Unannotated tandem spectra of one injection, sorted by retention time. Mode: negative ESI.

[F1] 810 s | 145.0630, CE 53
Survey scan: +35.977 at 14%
strong (>30%): 63.925 91.991 95.106 101.073 145.063

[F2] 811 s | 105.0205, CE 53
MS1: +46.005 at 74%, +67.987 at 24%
strong (>30%): 59.014 91.992
medium (5-30%): 55.555 64.622 70.126

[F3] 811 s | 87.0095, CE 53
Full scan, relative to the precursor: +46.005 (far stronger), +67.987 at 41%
strong (>30%): 51.191 51.511

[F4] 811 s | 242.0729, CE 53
strong (>30%): 78.959
weak (<5%): 152.997 168.044

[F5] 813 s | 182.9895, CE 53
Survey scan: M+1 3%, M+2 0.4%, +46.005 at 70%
strong (>30%): 68.996
medium (5-30%): 112.987

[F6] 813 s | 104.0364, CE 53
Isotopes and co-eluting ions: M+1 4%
strong (>30%): 72.009 74.025 104.036
medium (5-30%): 53.974 63.949

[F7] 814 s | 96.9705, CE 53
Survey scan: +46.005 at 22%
strong (>30%): 78.959
medium (5-30%): 96.971
weak (<5%): 69.905 79.958

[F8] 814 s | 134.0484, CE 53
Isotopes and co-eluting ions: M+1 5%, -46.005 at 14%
strong (>30%): 107.038 116.008 134.049
medium (5-30%): 113.092

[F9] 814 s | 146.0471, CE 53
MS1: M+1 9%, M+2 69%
strong (>30%): 69.853 70.467 91.993 93.680 105.730 108.690

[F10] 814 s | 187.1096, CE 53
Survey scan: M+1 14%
strong (>30%): 52.574 57.864 66.686 68.458 98.441 106.703 130.600 143.988 145.750 174.738

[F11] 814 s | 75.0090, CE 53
strong (>30%): 75.009
medium (5-30%): 64.763

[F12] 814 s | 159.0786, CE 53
strong (>30%): 50.825 51.155 79.182 91.027 91.071 91.991

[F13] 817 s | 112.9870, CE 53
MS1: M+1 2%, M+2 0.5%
strong (>30%): 68.996
weak (<5%): 54.912 112.987

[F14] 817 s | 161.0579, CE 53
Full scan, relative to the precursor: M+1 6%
strong (>30%): 51.238 63.141 80.377 99.057 131.048 149.037

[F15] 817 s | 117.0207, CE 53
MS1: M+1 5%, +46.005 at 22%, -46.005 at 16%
strong (>30%): 73.030
medium (5-30%): 91.989 91.994 117.021

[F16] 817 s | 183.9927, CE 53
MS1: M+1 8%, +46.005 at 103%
strong (>30%): 68.996
medium (5-30%): 69.999 91.990 113.991

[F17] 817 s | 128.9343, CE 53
strong (>30%): 51.420 54.791 55.121 55.616 55.832 57.400 60.714 66.776 68.730 70.488 84.943 91.989 107.167 120.018

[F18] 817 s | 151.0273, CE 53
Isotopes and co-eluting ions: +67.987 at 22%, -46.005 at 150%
strong (>30%): 91.993
medium (5-30%): 56.314 64.124 71.014 89.484 99.590 108.021

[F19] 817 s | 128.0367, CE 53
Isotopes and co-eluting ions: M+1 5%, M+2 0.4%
strong (>30%): 53.849 61.683 64.827 85.050 85.805 93.222 97.454

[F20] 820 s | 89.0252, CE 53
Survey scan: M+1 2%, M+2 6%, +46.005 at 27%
strong (>30%): 89.025
weak (<5%): 69.201 71.014 81.449

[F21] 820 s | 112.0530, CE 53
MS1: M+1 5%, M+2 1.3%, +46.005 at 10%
strong (>30%): 112.053
weak (<5%): 56.989 64.938 91.993 97.872

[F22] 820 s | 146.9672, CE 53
strong (>30%): 61.988
medium (5-30%): 57.236 86.200 91.990 138.662

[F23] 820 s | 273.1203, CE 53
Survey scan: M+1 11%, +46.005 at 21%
strong (>30%): 68.996 71.891 73.041 89.025 139.819 258.868

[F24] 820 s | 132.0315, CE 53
strong (>30%): 55.074 76.969 91.988 91.993 107.056 130.081

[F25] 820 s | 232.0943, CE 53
strong (>30%): 99.927
medium (5-30%): 63.085 105.851 115.922 142.837

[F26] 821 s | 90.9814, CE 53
strong (>30%): 50.930 53.794 54.496

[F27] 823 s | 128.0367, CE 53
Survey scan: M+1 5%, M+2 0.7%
strong (>30%): 128.037
weak (<5%): 56.522 58.208 66.771 66.793 101.764

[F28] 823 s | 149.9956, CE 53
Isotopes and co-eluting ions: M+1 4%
strong (>30%): 61.775 74.341 85.464 107.438 117.564 129.075 129.249 131.284 149.996

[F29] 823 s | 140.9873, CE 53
strong (>30%): 61.779 65.580 72.666 84.144 87.413 89.124 92.315 103.938 110.412

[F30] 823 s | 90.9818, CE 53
strong (>30%): 54.466 86.712

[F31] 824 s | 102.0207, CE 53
strong (>30%): 52.239 55.984 57.859 64.841 69.196 91.991 95.949

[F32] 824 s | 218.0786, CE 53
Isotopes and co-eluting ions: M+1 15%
strong (>30%): 54.002 91.991 97.026 105.983 113.038

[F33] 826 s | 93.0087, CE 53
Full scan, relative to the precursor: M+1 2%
strong (>30%): 53.323 59.100 70.450 77.618 88.067

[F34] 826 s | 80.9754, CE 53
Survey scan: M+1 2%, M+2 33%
strong (>30%): 51.376 59.575 65.186 79.179

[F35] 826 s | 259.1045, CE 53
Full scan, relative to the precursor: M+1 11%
strong (>30%): 81.077 91.992 113.037 161.939 259.105

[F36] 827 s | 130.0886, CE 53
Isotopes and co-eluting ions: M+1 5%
strong (>30%): 61.988
medium (5-30%): 55.814 58.377 63.199 66.033 66.197 66.241 69.591 88.041 114.719

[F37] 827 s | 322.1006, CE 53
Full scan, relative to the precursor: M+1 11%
strong (>30%): 78.959
medium (5-30%): 54.927 61.988 96.971 129.007 140.957 258.059 268.282

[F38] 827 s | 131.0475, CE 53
strong (>30%): 51.376 57.004 58.125 59.076 59.510

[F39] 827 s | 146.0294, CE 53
strong (>30%): 51.116 58.916 91.990 110.665

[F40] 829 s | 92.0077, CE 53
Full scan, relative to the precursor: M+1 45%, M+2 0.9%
strong (>30%): 51.731 55.934 61.799 74.378 75.581 78.408 84.623 88.058

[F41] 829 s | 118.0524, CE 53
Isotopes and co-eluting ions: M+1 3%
strong (>30%): 72.009 74.025
medium (5-30%): 51.042 91.990 118.053

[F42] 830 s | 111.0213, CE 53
strong (>30%): 78.960 79.089 111.022

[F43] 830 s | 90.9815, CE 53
strong (>30%): 52.268 55.735 58.944

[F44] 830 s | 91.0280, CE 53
strong (>30%): 51.279 55.051 56.167 64.856 71.400 73.997 78.797

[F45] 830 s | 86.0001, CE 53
strong (>30%): 86.000
medium (5-30%): 65.245 82.893

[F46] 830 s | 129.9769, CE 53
strong (>30%): 61.988
medium (5-30%): 52.053 68.046 75.890 88.041 91.992

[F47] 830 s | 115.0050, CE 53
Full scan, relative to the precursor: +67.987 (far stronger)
strong (>30%): 83.253 87.701 91.992 106.112

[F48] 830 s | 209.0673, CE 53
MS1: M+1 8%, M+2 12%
strong (>30%): 56.205 65.501 79.271 84.658 91.990 104.546 153.171 165.141

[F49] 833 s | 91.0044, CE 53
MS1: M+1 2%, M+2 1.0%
strong (>30%): 51.398 59.010 68.883 74.643 75.285 83.207

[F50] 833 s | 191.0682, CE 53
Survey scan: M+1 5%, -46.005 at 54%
strong (>30%): 58.959 74.025 87.926 102.950 131.047

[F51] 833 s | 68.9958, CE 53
strong (>30%): 51.192 63.567

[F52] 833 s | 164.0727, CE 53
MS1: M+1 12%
strong (>30%): 55.549 75.080 84.210 100.895 104.298 161.396

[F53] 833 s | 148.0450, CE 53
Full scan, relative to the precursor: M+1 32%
strong (>30%): 50.310 69.793 75.115 91.280 145.951

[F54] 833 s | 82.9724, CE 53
strong (>30%): 50.301 61.589 78.712

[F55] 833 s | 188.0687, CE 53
strong (>30%): 73.041 91.989 91.995 99.927

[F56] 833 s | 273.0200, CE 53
strong (>30%): 62.985 68.996 91.989 91.994 96.015

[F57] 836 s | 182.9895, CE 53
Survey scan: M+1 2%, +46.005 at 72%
strong (>30%): 68.996
medium (5-30%): 112.987

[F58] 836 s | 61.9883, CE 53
strong (>30%): 61.988

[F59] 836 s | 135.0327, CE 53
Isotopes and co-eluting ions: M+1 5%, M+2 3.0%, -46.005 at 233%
strong (>30%): 65.015 92.026 135.033
medium (5-30%): 66.010 89.025
weak (<5%): 75.009

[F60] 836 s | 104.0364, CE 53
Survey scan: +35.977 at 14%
strong (>30%): 72.009 74.025 104.037
medium (5-30%): 61.062 70.880

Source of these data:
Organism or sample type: Mus musculus
Instrument: Thermo Q Exactive Orbitrap
Material: duodenum intestinal content
Time: 4 h after injection
Treatment: intracerebroventricular leptin
Dose: 3 µg per mouse
Sample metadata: chromatography: HILIC; Merck SeQuant ZIC-HILIC (150 x 2.1 mm, 5 µm); treatment group: Leptin
Data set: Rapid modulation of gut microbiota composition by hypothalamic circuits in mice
